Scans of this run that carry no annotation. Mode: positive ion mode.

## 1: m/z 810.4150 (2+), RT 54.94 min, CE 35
++++, >50%	736.3303, 737.1147
+++, 15-50%	679.7832, 680.5114, 788.1444, 802.1373, 1164.4763, 1165.4812
++, 4-15%	665.8264, 722.5880, 1065.4194, 1066.4226, 1221.4946, 1222.5161

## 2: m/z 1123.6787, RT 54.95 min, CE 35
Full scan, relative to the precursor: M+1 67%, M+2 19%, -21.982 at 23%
++++, >50%	1065.7673, 1066.6094
+++, 15-50%	1106.6216
++, 4-15%	994.5730, 995.5845, 1038.6256, 1096.6309, 1105.8088

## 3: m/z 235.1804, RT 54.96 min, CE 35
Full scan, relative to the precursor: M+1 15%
++++, >50%	86.0668
++, 4-15%	87.0580

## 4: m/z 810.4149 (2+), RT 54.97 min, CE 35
++++, >50%	736.6439
+++, 15-50%	679.8879, 680.6481, 737.5876, 1164.3921
++, 4-15%	666.5056, 722.4413, 723.2117, 788.1138, 793.1506, 802.0129, 1065.4412, 1165.5111, 1221.5038

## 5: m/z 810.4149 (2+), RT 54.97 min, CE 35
++++, >50%	736.6053
+++, 15-50%	679.8401, 680.5353, 737.6786, 801.9288, 1164.4480
++, 4-15%	665.7968, 666.5562, 722.6921, 788.1179, 788.9837, 1065.4705, 1165.5001, 1221.5498

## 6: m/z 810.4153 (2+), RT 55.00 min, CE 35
++++, >50%	680.5266, 736.3696, 737.0350
+++, 15-50%	666.1822, 679.7866, 788.0919, 801.7571, 1164.4684, 1165.5637
++, 4-15%	722.3923, 723.1498, 738.0451, 1065.4797, 1221.4856

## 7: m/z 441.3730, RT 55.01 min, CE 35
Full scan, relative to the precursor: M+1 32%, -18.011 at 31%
++++, >50%	219.1514, 423.2799
++, 4-15%	193.1361, 205.1215, 217.1884, 220.1895, 405.3281
+, <4%	424.4281

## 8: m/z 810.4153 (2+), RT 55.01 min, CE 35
++++, >50%	680.1807, 736.4919, 737.0953, 802.2963
+++, 15-50%	666.2752, 681.0125, 723.0489, 788.2963, 1164.4310, 1165.5000
++, 4-15%	789.1395, 1066.3901, 1166.5292, 1222.5361

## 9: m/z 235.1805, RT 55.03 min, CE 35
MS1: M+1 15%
++++, >50%	86.0380
++, 4-15%	87.0452

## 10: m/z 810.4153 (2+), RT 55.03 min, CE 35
++++, >50%	736.6129
+++, 15-50%	679.8483, 680.5526, 737.6093, 1164.5449
++, 4-15%	666.1182, 722.3486, 723.0704, 788.1265, 801.7414, 1065.4962, 1066.4788, 1165.5294, 1221.5634

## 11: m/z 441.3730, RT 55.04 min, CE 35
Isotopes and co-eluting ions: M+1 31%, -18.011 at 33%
++++, >50%	219.1780, 423.3237
++, 4-15%	193.1364, 205.1819, 217.2045, 220.2679, 405.3471, 424.4240

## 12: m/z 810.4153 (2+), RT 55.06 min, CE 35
++++, >50%	680.1060, 736.5843
+++, 15-50%	737.5273, 1164.4805
++, 4-15%	666.5115, 681.0493, 722.6375, 787.8595, 788.5869, 793.6174, 802.0549, 1065.3928, 1165.4943, 1221.5551

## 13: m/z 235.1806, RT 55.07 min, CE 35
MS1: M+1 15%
++++, >50%	86.0432
++, 4-15%	87.0708

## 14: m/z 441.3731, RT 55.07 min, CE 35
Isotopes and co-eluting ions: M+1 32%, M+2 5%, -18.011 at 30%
++++, >50%	219.1785, 423.3098
++, 4-15%	193.1610, 205.0952, 217.1952, 220.2093, 405.3432
+, <4%	201.1196, 413.3175, 424.3979

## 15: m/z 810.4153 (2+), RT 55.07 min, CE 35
++++, >50%	680.1224, 736.7079
+++, 15-50%	737.5211, 788.2415, 801.8317, 802.5262, 1164.4913
++, 4-15%	666.5579, 681.0259, 722.6966, 1065.4277, 1066.4661, 1165.4585, 1221.5513

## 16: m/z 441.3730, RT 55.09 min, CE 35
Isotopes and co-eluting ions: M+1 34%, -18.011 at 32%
++++, >50%	219.1920, 423.3242
++, 4-15%	193.1912, 205.1576, 217.2184, 405.3675
+, <4%	220.1958, 413.3268

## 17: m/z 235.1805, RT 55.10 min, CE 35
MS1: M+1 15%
++++, >50%	86.0355
++, 4-15%	87.1185

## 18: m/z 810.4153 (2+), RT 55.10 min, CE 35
++++, >50%	679.8568, 736.3547, 737.0738
+++, 15-50%	680.6229, 722.6498, 788.1403, 801.7924, 1164.4722, 1165.5209
++, 4-15%	665.8618, 666.5794, 793.5303, 1065.3573, 1221.5366

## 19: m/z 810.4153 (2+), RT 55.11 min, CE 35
++++, >50%	680.1511, 736.6405
+++, 15-50%	666.1680, 737.4963, 801.8198, 802.5287, 1164.4640, 1165.5183
++, 4-15%	681.0366, 722.7111, 788.1580, 1065.4614, 1221.4946, 1222.5022

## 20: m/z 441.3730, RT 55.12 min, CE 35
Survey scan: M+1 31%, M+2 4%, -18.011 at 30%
++++, >50%	219.1447, 423.3116
++, 4-15%	193.1892, 205.1858, 217.1345, 220.2130, 405.3056, 424.2999
+, <4%	413.3606

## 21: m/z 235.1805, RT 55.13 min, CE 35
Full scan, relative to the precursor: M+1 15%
++++, >50%	86.0564
++, 4-15%	87.0553

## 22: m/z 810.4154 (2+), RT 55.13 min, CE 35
++++, >50%	736.3204, 737.0859
+++, 15-50%	679.8610, 680.5304, 788.6257, 801.9036, 1164.4365, 1165.5840
++, 4-15%	666.6233, 722.3433, 723.0814, 787.8569, 1065.3831, 1221.5862

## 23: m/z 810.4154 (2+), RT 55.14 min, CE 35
++++, >50%	680.1119, 736.7164, 802.0946
+++, 15-50%	722.6891, 737.5267, 788.1940, 1164.4834, 1165.5007
++, 4-15%	666.1389, 681.0204, 1065.4766, 1066.4695, 1221.5389, 1222.5685

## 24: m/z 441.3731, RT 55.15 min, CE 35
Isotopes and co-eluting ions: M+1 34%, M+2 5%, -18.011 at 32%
++++, >50%	219.1867, 423.3003
++, 4-15%	193.1383, 205.2086, 217.1556, 405.3358
+, <4%	413.3135, 424.4310

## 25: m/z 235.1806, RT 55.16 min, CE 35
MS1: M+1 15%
++++, >50%	86.0658
++, 4-15%	87.0425

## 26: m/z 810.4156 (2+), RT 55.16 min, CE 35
++++, >50%	680.0807, 736.5598
+++, 15-50%	666.0792, 722.6503, 737.5234, 788.0568, 1164.5106
++, 4-15%	681.0781, 801.7589, 994.4232, 1065.4554, 1066.4492, 1165.4720, 1221.5974

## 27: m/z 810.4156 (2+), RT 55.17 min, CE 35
++++, >50%	736.7488
+++, 15-50%	666.2437, 679.9322, 680.5850, 722.8514, 737.4954, 788.4828, 801.9067, 802.5226, 1164.6055, 1165.5728
++, 4-15%	1066.4336, 1166.4775, 1222.4893

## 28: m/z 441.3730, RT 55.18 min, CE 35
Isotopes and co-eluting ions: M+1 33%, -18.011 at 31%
++++, >50%	219.1796, 423.3201
++, 4-15%	193.1595, 205.2015, 217.1674, 220.2016, 405.2888, 413.4094, 424.3825

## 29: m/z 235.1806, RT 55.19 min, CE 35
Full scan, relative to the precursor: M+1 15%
++++, >50%	86.0554
++, 4-15%	87.0897

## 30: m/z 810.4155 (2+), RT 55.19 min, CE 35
++++, >50%	679.8576, 736.3547, 737.0700
+++, 15-50%	666.1055, 680.5540, 722.6127, 788.6091, 801.8824, 1164.4763, 1165.4830
++, 4-15%	787.9055, 1065.4481, 1221.4490, 1222.5215

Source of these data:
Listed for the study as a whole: Jatropha curcas, blank sample
Acquired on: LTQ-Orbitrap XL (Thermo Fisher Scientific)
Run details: tissue: fruit; dev stage: stage 1 (female flower-buds); isolate: KDRI2022_SE15_JC0001; organism: Jatropha curcas
Title: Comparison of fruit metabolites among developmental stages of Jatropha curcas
